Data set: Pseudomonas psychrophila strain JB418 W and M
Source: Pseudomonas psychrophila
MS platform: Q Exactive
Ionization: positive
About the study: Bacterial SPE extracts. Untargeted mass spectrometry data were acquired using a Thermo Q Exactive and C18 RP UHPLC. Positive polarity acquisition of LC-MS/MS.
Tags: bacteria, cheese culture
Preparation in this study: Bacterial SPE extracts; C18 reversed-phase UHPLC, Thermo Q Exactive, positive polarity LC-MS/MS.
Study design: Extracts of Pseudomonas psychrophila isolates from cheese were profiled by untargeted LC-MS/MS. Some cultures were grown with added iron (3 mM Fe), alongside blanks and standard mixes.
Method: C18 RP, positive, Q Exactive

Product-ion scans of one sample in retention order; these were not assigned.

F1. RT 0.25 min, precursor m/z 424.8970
- DOMINANT: 90.9767 220.9353
- INTERMEDIATE: 288.9228

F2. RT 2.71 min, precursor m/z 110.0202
- DOMINANT: 87.0043
- INTERMEDIATE: 77.9991
- MINOR: 96.0094

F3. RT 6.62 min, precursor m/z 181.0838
- DOMINANT: 116.9721 56.9654 139.9881
- INTERMEDIATE: 123.0419 97.9915 181.0850 113.9636 98.9614
- MINOR: 140.0687 134.0127 116.0020 123.0806 121.0647 69.9867

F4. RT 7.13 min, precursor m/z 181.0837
- DOMINANT: 116.9720 139.9881
- INTERMEDIATE: 56.9654 123.0417 181.0841 97.9914
- MINOR: 116.0020 57.9353 113.9636 140.0682 123.0807 148.9622 134.0126 98.9613

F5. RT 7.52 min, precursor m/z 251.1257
- DOMINANT: 251.1259 193.0835 95.0493
- INTERMEDIATE: 153.0695 233.0363 175.0152 69.0572 220.9591 212.0652 80.0829
- MINOR: 58.9929

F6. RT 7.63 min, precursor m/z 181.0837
- DOMINANT: 116.9721 139.9880
- INTERMEDIATE: 56.9654
- MINOR: 123.0419 98.9614 57.9353 97.9915 148.9623 181.0840 116.0021

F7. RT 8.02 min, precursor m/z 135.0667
- DOMINANT: 135.0665
- INTERMEDIATE: 107.0851
